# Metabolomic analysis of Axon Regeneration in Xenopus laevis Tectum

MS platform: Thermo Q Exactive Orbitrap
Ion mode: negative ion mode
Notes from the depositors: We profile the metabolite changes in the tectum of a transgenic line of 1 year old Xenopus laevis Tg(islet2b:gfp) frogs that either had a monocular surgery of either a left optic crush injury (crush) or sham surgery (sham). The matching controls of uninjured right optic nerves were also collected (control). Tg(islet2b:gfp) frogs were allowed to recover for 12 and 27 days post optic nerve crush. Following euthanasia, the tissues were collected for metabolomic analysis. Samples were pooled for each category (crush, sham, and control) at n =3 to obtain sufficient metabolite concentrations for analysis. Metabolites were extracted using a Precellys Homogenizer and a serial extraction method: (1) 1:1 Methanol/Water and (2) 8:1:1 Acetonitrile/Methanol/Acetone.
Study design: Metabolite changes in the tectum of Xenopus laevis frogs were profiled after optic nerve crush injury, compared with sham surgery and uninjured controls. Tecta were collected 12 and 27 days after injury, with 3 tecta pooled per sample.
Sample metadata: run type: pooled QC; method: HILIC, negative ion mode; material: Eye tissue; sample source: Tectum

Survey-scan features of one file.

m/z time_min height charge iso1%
132.899 2.05 4.3e5 - -
189.931 2.05 2.5e5 - -
156.056 2.05 1.4e5 - -
289.703 2.05 7.8e4 - -
172.064 2.05 7.2e4 - -
197.803 2.05 6.4e4 - -
180.841 2.07 5.5e5 - -
252.014 2.07 1.5e5 - -
164.004 2.07 1.1e5 - -
237.765 2.07 9.2e4 - -
90.993 2.07 7.6e4 - -
269.949 2.07 7.0e4 - -
181.842 2.07 7.0e4 - -
179.844 2.07 5.5e4 - -
135.050 2.09 5.6e5 - -
180.052 2.09 4.1e5 - -
106.040 2.09 3.4e5 - -
124.923 2.09 7.6e4 - -
90.998 2.09 6.6e4 - -
130.050 2.09 6.4e4 - -
103.014 2.10 2.0e5 - -
132.922 2.12 7.6e5 - -
178.843 2.12 4.2e5 - -
89.023 2.12 2.3e5 - -
187.106 2.12 1.8e5 - -
146.927 2.12 1.1e5 - -
140.985 2.14 4.6e5 - -
834.510 2.14 4.1e5 1 63
156.056 2.14 2.0e5 - -
172.020 2.16 1.8e5 - -
132.867 2.16 1.7e5 - -
173.094 2.16 6.3e4 - -
283.062 2.16 5.6e4 - -
82.971 2.17 1.9e5 - -
116.920 2.19 7.9e5 - -
172.065 2.19 5.0e4 - -
189.931 2.21 3.1e5 - -
772.530 2.21 2.3e5 1 59
135.043 2.21 1.9e5 - -
836.526 2.21 1.3e5 1 69
102.956 2.21 1.1e5 - -
93.007 2.23 5.8e5 - -
80.974 2.23 5.0e5 - -
180.052 2.23 4.0e5 - -
169.991 2.23 1.7e5 - -
810.510 2.23 9.8e4 1 55
774.547 2.23 8.9e4 - -
747.518 2.23 7.7e4 - -
104.953 2.23 5.3e4 - -
126.001 2.24 5.1e4 - -
91.011 2.26 7.5e4 - -
195.806 2.26 5.4e4 - -
145.923 2.28 1.1e6 - -
116.920 2.28 1.0e6 - -
135.894 2.28 9.6e5 - -
132.922 2.28 9.1e5 - -
173.084 2.28 7.7e5 - -
248.040 2.28 6.1e5 1 11
142.928 2.28 5.1e5 - -
113.925 2.28 4.7e5 - -
174.094 2.28 3.7e5 - -
137.891 2.28 3.0e5 - -
117.918 2.28 2.6e5 - -
117.928 2.28 2.3e5 - -
157.900 2.28 2.2e5 - -
160.841 2.28 2.1e5 - -
139.001 2.28 2.1e5 - -
156.056 2.28 2.0e5 - -
162.838 2.28 1.8e5 - -
99.925 2.28 1.6e5 - -
128.959 2.28 1.4e5 - -
164.004 2.28 1.4e5 - -
105.959 2.28 7.4e4 - -
197.803 2.28 7.3e4 - -
218.130 2.28 7.2e4 - -
173.828 2.28 6.2e4 - -
190.004 2.28 5.7e4 - -
339.233 2.28 5.2e4 - -
158.072 2.28 5.0e4 - -
135.970 2.30 1.8e5 - -
748.530 2.30 1.7e5 1 53
746.514 2.30 1.4e5 - -
220.005 2.30 6.4e4 - -
808.494 2.30 5.5e4 1 59
135.030 2.31 9.2e5 1 5
82.953 2.31 4.6e5 - -
218.008 2.31 2.3e5 - -
132.867 2.31 2.0e5 - -
788.525 2.31 1.3e5 - -
176.817 2.31 1.2e5 - -
103.039 2.33 5.9e4 - -
135.050 2.35 3.3e5 - -
83.024 2.35 2.5e5 - -
84.950 2.35 2.1e5 - -
115.020 2.35 2.0e5 - -
132.922 2.37 7.1e5 - -
181.036 2.38 6.4e5 - -
136.891 2.40 1.0e6 - -
173.084 2.40 5.6e5 - -
790.541 2.40 2.6e5 1 55
105.018 2.40 1.3e5 - -
117.055 2.40 1.0e5 - -
132.922 2.42 5.2e5 - -
140.985 2.42 4.2e5 - -
84.950 2.42 2.8e5 - -
82.971 2.42 1.6e5 - -
139.001 2.42 1.5e5 - -
765.528 2.42 5.1e4 - -
186.103 2.44 1.2e6 - -
82.953 2.44 8.4e5 - -
762.509 2.44 2.5e5 1 50
164.004 2.44 7.6e4 - -
789.528 2.44 7.3e4 - -
135.075 2.44 7.1e4 - -
214.957 2.44 4.9e4 - -
135.894 2.45 5.9e5 - -
93.007 2.47 6.0e5 - -
218.103 2.49 9.7e5 - -
190.054 2.49 3.4e5 - -
135.970 2.49 1.8e5 - -
736.494 2.49 7.3e4 - -
738.510 2.49 5.3e4 1 59
764.526 2.51 1.1e5 - -
766.541 2.51 1.1e5 1 48
178.977 2.51 5.0e4 - -
172.084 2.52 5.1e5 - -
172.091 2.52 3.2e5 - -
128.959 2.52 1.3e5 - -
99.925 2.52 1.3e5 - -
164.004 2.52 9.2e4 - -
698.514 2.52 6.9e4 1 48
156.056 2.54 1.7e5 - -
105.018 2.54 1.6e5 - -
243.062 2.54 5.5e4 - -
84.950 2.58 4.1e5 - -
135.051 2.58 9.4e4 - -
136.027 2.59 4.7e5 - -
106.040 2.59 4.4e5 - -
83.024 2.59 2.9e5 - -
289.068 2.59 1.2e5 - -
279.039 2.59 8.5e4 - -
189.004 2.59 5.0e4 - -
116.920 2.61 1.1e6 - -
135.894 2.61 9.2e5 - -
132.922 2.61 8.8e5 - -
193.815 2.61 5.6e5 - -
172.091 2.61 4.7e5 - -
132.899 2.61 4.1e5 - -
137.891 2.61 3.2e5 - -
234.956 2.61 2.3e5 - -
156.056 2.61 2.1e5 - -
180.841 2.61 1.9e5 - -
157.900 2.61 1.6e5 - -
162.838 2.61 1.6e5 - -
212.911 2.61 1.5e5 - -
164.004 2.61 1.0e5 - -
332.097 2.61 7.2e4 - -
103.014 2.63 1.2e5 - -
90.990 2.63 7.0e4 - -
203.018 2.64 3.3e5 1 8
192.989 2.64 1.5e5 - -
198.026 2.64 1.3e5 - -
91.011 2.64 1.1e5 - -
90.993 2.64 8.3e4 - -
172.110 2.64 8.0e4 - -
218.103 2.66 1.2e6 1 13
84.950 2.66 5.0e5 - -
136.027 2.66 4.7e5 1 8
140.985 2.66 4.3e5 - -
218.992 2.66 2.7e5 - -
190.054 2.66 2.7e5 - -
132.867 2.66 1.4e5 - -
726.546 2.66 8.6e4 - -
354.142 2.66 5.6e4 - -
185.022 2.68 1.7e5 - -
293.052 2.68 5.4e4 - -
84.008 2.70 7.4e4 - -
318.029 2.70 6.5e4 - -
194.986 2.70 5.0e4 - -
159.938 2.70 5.0e4 - -
92.927 2.71 6.1e4 - -
352.073 2.71 4.8e4 - -
174.008 2.71 4.8e4 - -
106.040 2.73 7.0e5 1 5
140.985 2.73 4.7e5 - -
188.897 2.73 1.9e5 - -
190.894 2.73 1.2e5 - -
256.077 2.73 7.9e4 - -
248.080 2.73 6.1e4 - -
135.894 2.75 9.4e5 - -
132.922 2.75 9.2e5 - -
137.891 2.75 2.9e5 - -
82.971 2.75 1.8e5 - -
146.927 2.75 9.9e4 - -
172.111 2.75 9.0e4 - -
197.802 2.75 8.3e4 - -
161.913 2.75 8.0e4 - -
194.905 2.75 7.6e4 - -
172.147 2.75 4.8e4 - -
153.868 2.77 7.6e5 - -
